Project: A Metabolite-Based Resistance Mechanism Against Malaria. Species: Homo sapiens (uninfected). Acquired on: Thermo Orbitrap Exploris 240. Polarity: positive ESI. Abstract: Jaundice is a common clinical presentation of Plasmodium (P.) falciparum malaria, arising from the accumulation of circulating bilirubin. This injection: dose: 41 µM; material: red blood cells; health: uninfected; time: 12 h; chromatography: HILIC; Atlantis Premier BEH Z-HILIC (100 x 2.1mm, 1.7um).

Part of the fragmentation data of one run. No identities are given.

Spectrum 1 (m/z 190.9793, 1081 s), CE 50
46.8117 ... 9604
67.9247 ... 10000
105.9627 ... 9839
107.6137 ... 9678
150.2235 ... 9062
160.0268 ... 9297

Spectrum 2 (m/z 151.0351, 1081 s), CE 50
40.5882 ... 4128
45.0335 ... 10000
54.6966 ... 3860
58.8412 ... 3264
78.7197 ... 3425

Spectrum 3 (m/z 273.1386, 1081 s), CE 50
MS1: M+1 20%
59.4553 ... 7407
78.4328 ... 9736
92.2988 ... 7935
167.0729 ... 9824
178.4058 ... 7241
180.0803 ... 10000
273.1419 ... 8408

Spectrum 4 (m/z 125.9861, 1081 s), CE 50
72.3694 ... 9728
83.8348 ... 8428
108.0445 ... 10000

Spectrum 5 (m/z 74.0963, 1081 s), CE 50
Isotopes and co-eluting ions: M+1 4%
46.0651 ... 1080
74.0964 ... 10000

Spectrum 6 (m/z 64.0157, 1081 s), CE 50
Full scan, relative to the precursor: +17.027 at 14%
42.3206 ... 9395
43.2546 ... 8477
44.8376 ... 8188
46.5653 ... 8071
48.4900 ... 8125
48.5244 ... 8159
49.3474 ... 8442
50.2816 ... 8599
50.3731 ... 8286
50.3934 ... 9194
57.2889 ... 8325
59.6842 ... 10000
59.9487 ... 8599
62.0101 ... 8354

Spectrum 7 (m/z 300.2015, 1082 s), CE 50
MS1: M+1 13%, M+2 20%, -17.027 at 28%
95.0331 ... 8335
120.6872 ... 10000
135.9787 ... 9819
164.2100 ... 9971
220.5140 ... 8867

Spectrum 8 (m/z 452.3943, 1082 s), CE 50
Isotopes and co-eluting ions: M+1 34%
87.2424 ... 10000
89.0598 ... 9233
117.6869 ... 8115
177.5839 ... 9775
328.0609 ... 8921

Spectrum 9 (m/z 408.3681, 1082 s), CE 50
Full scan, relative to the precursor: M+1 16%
108.4853 ... 7725
124.3820 ... 8267
139.8024 ... 10000
157.1201 ... 8135

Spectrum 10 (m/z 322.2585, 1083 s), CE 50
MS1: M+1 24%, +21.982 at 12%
70.7462 ... 9883
152.0051 ... 10000
306.5113 ... 9180

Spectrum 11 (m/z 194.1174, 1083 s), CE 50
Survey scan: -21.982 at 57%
58.0652 ... 1849
107.0496 ... 1711
135.0437 ... 10000
194.1180 ... 5469

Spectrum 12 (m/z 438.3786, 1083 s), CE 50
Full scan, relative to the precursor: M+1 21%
89.0599 ... 10000
223.8237 ... 4827
313.8829 ... 4819
355.2404 ... 6538

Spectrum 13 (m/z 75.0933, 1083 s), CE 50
46.0650 ... 7428
46.4656 ... 3683
47.0683 ... 10000
50.4689 ... 3532
56.9201 ... 3521

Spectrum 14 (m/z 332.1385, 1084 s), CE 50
58.0651 ... 4102
91.0542 ... 10000
240.2686 ... 2260

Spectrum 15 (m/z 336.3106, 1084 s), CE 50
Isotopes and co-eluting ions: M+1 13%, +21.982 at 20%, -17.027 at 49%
57.5668 ... 7856
76.5134 ... 8828
92.6449 ... 9746
112.9564 ... 10000
128.1491 ... 8223
150.7663 ... 8584
175.2361 ... 8867
217.6373 ... 7915
232.0202 ... 9858

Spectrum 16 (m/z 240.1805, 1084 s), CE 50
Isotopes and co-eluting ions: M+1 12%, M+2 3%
63.3530 ... 9209
71.1377 ... 10000

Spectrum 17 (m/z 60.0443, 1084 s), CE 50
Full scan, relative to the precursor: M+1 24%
42.0338 ... 121
43.0178 ... 3562
60.0444 ... 10000

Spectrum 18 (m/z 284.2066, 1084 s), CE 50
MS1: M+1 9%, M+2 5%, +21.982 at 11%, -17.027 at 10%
53.1363 ... 8955
55.8280 ... 8599
55.8677 ... 9609
57.6550 ... 8467
63.1488 ... 10000
65.4570 ... 8867
139.0427 ... 9165
250.0806 ... 9751
273.4624 ... 9951

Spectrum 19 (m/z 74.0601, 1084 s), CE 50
46.0651 ... 10000
74.0602 ... 454

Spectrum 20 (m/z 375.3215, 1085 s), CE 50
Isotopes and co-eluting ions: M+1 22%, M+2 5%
50.5296 ... 8350
84.9897 ... 10000
211.1580 ... 8428
304.5637 ... 8169

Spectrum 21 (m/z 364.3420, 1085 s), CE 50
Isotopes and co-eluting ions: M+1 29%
54.5121 ... 10000
103.1610 ... 8164
152.2648 ... 8433

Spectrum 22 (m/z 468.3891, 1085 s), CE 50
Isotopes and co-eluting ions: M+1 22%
66.9350 ... 8130
71.4082 ... 8911
81.7396 ... 10000
84.3521 ... 8794
87.4996 ... 8911
157.0699 ... 8774
172.6642 ... 9136
209.3386 ... 8076
221.6909 ... 8887

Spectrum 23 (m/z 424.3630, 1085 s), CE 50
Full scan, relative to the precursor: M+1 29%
89.0594 ... 10000
277.1575 ... 9756
289.1960 ... 7983
311.3343 ... 7715

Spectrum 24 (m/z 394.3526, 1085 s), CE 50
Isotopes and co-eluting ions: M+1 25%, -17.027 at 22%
86.2209 ... 10000
122.2373 ... 8375
159.7455 ... 8920
180.8594 ... 8899

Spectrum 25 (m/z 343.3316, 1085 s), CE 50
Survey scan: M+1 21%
68.3037 ... 9185
121.8632 ... 9170
142.3728 ... 9907
247.1098 ... 10000

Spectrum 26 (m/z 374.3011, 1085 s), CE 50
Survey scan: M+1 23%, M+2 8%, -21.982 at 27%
205.0087 ... 9111
236.2223 ... 8135
239.0150 ... 9365
349.0619 ... 10000

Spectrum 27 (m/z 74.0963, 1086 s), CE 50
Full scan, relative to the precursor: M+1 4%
46.0651 ... 1083
74.0964 ... 10000

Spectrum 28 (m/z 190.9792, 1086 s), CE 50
49.5722 ... 10000
81.8956 ... 7378
93.7538 ... 7559

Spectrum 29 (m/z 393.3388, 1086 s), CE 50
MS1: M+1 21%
52.2656 ... 3071
86.4425 ... 2634
111.4484 ... 2771
120.2727 ... 2751
128.2858 ... 2764
188.8546 ... 2629
197.2682 ... 2598
322.2536 ... 10000
333.3828 ... 2654

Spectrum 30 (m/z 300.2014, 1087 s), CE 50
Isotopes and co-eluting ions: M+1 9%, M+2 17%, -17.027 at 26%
60.3830 ... 6787
66.6226 ... 8472
69.7695 ... 7891
89.0601 ... 10000
89.5299 ... 7017

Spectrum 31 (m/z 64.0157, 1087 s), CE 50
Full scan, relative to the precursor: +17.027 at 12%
41.4622 ... 8925
60.3119 ... 10000

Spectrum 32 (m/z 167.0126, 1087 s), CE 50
84.9596 ... 10000
90.8574 ... 4546
103.8521 ... 4764
150.2386 ... 4066

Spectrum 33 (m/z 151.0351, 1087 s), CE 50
45.0335 ... 10000
45.1762 ... 3682
65.1488 ... 3896
75.9549 ... 4424
96.2310 ... 4438
100.4965 ... 3760

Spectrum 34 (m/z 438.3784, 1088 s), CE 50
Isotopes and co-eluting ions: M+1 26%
89.0596 ... 10000
91.7952 ... 6592
118.4753 ... 5283
119.4157 ... 5840
174.3382 ... 5488
227.0182 ... 7363
390.2033 ... 5884

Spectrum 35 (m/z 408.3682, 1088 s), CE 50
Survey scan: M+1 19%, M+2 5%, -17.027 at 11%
57.1509 ... 10000
86.1541 ... 9692

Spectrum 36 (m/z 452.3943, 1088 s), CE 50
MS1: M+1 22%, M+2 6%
89.0597 ... 10000
105.9450 ... 6421
138.8898 ... 6826
439.4011 ... 6221

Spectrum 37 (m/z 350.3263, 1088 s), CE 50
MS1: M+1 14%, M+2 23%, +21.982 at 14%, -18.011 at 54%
60.3723 ... 9883
85.3049 ... 8691
138.0195 ... 10000
190.3768 ... 8228

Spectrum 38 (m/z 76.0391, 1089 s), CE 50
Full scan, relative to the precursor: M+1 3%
76.0395 ... 10000

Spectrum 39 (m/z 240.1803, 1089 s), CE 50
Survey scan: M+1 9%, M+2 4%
54.6184 ... 9497
57.7146 ... 9175
68.7029 ... 9316
75.0656 ... 7583
86.6483 ... 8125
94.5808 ... 8667
115.0512 ... 10000

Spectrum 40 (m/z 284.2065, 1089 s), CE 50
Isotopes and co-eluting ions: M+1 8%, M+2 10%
78.9468 ... 8096
102.0731 ... 10000

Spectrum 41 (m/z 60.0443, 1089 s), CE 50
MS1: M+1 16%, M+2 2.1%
42.0338 ... 187
43.0178 ... 3535
60.0443 ... 10000

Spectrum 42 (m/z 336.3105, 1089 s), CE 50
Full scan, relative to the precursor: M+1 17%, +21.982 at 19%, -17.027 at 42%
59.7442 ... 9458
68.2968 ... 10000
90.6848 ... 9697
108.6256 ... 9082
115.8152 ... 8730
184.3389 ... 9038

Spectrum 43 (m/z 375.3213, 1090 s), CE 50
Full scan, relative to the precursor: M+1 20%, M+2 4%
52.0305 ... 10000
81.3468 ... 8579
155.3823 ... 8730
189.0887 ... 9448

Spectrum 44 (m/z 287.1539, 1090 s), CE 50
89.0677 ... 3171
97.0051 ... 3640
177.0665 ... 6646
180.0808 ... 10000

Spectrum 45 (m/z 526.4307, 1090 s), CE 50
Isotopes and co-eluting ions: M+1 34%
89.0601 ... 10000
111.8841 ... 5088
195.9480 ... 4534
244.0049 ... 4463
385.1307 ... 5889

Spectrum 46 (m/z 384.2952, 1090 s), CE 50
54.8266 ... 6636
85.8642 ... 10000
155.6597 ... 7524
218.8585 ... 7485

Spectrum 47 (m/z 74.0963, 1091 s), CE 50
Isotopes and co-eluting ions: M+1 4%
46.0651 ... 1117
74.0964 ... 10000

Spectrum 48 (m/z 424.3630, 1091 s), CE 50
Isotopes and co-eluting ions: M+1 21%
145.8757 ... 9663
157.0837 ... 9199
185.1531 ... 10000
352.4184 ... 8833
403.7401 ... 9521

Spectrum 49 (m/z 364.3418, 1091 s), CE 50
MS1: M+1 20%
56.0399 ... 10000
183.8354 ... 8506
185.0434 ... 8291
238.2120 ... 8940
361.8979 ... 8379

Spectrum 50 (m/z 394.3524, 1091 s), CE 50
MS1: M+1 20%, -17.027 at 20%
52.6846 ... 10000
52.8313 ... 9484
56.1305 ... 8538
85.5990 ... 9785
91.9318 ... 8681
145.7297 ... 9068
224.8134 ... 9491

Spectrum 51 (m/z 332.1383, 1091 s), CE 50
58.0651 ... 3665
91.0542 ... 10000
240.2684 ... 2494

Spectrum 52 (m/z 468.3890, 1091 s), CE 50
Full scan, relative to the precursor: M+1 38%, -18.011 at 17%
50.1884 ... 8589
103.4152 ... 8604
109.4416 ... 8604
136.6618 ... 9058
206.4009 ... 10000
272.9169 ... 8037

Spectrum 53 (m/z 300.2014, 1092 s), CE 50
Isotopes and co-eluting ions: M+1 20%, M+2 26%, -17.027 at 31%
55.6038 ... 7397
59.2179 ... 6860
69.9027 ... 8257
104.7005 ... 7456
105.1096 ... 10000
127.7707 ... 8823
235.9961 ... 7549

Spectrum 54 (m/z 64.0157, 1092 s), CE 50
40.5052 ... 10000

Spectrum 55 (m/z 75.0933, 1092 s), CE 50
43.2966 ... 4052
46.0650 ... 8523
46.2312 ... 4892
47.0684 ... 10000
52.2945 ... 4306
61.9322 ... 4298

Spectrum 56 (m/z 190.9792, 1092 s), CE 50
46.2329 ... 10000
46.5567 ... 7827
58.2555 ... 7725
61.8147 ... 8765
79.4912 ... 7603

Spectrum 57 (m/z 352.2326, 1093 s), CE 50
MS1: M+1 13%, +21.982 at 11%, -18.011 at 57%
57.1322 ... 7803
71.6365 ... 8438
71.8689 ... 10000
155.0623 ... 8491
223.7770 ... 8613

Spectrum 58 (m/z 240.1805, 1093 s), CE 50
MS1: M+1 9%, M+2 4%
89.0593 ... 10000
99.9665 ... 7231
201.8855 ... 7539
203.0770 ... 7070

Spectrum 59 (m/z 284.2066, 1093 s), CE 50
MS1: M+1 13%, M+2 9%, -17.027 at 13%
51.4329 ... 9780
128.9621 ... 10000

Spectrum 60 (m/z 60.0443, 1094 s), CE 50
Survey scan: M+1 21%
43.0178 ... 3418
60.0444 ... 10000
